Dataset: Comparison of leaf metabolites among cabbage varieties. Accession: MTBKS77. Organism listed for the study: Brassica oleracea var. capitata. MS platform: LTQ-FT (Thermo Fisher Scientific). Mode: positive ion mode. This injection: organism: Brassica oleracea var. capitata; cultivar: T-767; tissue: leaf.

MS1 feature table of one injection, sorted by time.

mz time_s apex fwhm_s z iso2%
381.035 1631 2.4e4 13 - -
309.997 1631 1.5e4 88 - -
199.029 1631 1.2e4 73 - -
1133.742 1631 1.0e4 58 - -
249.206 1632 2.0e4 17 - -
378.017 1634 8.0e3 22 - -
223.615 1636 8.3e3 12 - -
381.035 1638 2.4e4 15 - -
143.118 1638 1.1e4 31 - -
308.000 1643 1.3e4 25 - -
224.185 1647 2.5e4 29 - -
540.604 1647 1.1e4 50 3 -
737.228 1649 2.5e4 12 - -
249.206 1649 2.1e4 10 - -
495.114 1651 1.5e4 27 - -
811.902 1651 1.4e4 42 - -
199.029 1651 1.2e4 27 - -
551.351 1653 2.6e4 34 - -
309.997 1653 1.4e4 19 - -
810.453 1653 1.0e4 25 - -
811.877 1653 8.3e3 41 - -
540.593 1653 7.5e3 22 - -
195.087 1655 1.3e4 17 - -
818.412 1658 2.6e4 20 - -
726.345 1658 8.2e3 20 - -
249.206 1660 1.9e4 21 - -
198.185 1662 1.3e4 55 - -
1124.601 1662 7.1e3 15 - -
1101.763 1662 6.1e3 19 - -
612.289 1664 9.9e3 131 - -
267.236 1664 6.3e3 17 - -
309.997 1666 1.4e4 31 - -
609.235 1666 6.9e3 25 - -
610.273 1668 2.6e4 268 - -
378.052 1668 5.0e3 13 - -
224.185 1670 2.1e4 40 - -
611.262 1670 5.1e3 11 - -
142.097 1673 8.1e3 26 - -
1120.656 1674 8.2e3 20 - -
241.074 1676 1.1e4 18 - -
610.305 1676 1.0e4 113 - -
540.593 1676 9.6e3 60 - -
1118.763 1676 9.2e3 23 - -
493.116 1678 1.0e4 20 - -
1102.621 1678 9.8e3 80 - -
249.206 1680 1.7e4 17 - -
198.185 1680 1.2e4 24 - -
1132.736 1680 1.2e4 71 - -
469.348 1685 1.1e4 18 - -
143.118 1687 1.1e4 51 - -
540.622 1687 8.5e3 34 - -
223.617 1689 1.1e4 24 - -
380.041 1689 1.0e4 38 - -
1101.735 1689 8.4e3 9 - -
235.173 1689 7.0e3 35 - -
376.023 1689 5.4e3 27 - -
726.324 1691 7.9e3 29 - -
1104.705 1693 1.1e4 49 - -
551.351 1695 2.6e4 23 - -
382.029 1695 2.5e4 15 - -
470.356 1697 3.0e4 48 - -
249.206 1697 1.7e4 16 - -
1147.755 1697 1.2e4 38 - -
198.185 1700 9.2e3 13 - -
324.207 1700 9.0e3 19 - -
1123.719 1700 8.9e3 20 - -
235.186 1700 5.3e3 19 - -
377.032 1702 1.7e4 126 - -
217.040 1702 6.0e3 13 - -
381.035 1704 3.1e4 63 - -
249.206 1708 1.9e4 18 - -
810.937 1710 1.6e4 71 - -
267.236 1710 9.8e3 49 - -
469.339 1710 9.7e3 76 - -
1102.737 1710 7.7e3 29 - -
540.604 1712 1.8e4 11 - -
224.185 1712 1.8e4 30 - -
811.903 1712 1.7e4 42 - -
382.029 1714 2.5e4 33 - -
469.348 1716 8.0e3 15 - -
811.439 1716 5.8e3 16 - -
609.315 1716 4.6e3 13 - -
810.954 1718 9.7e3 82 - -
143.117 1718 8.1e3 18 - -
198.185 1722 1.3e4 26 - -
470.356 1724 3.0e4 87 - -
249.206 1724 2.4e4 17 - -
308.000 1724 1.7e4 84 - -
309.997 1724 1.6e4 87 - -
1123.719 1724 7.9e3 20 - -
381.035 1727 2.9e4 40 1 -
223.612 1727 1.3e4 17 - -
195.087 1729 1.2e4 27 - -
142.097 1729 9.6e3 24 - -
223.615 1729 8.9e3 22 - -
609.234 1729 8.2e3 69 - -
235.173 1729 7.9e3 24 - -
726.326 1729 7.3e3 19 - -
377.046 1729 6.9e3 23 - -
241.074 1731 1.6e4 17 - -
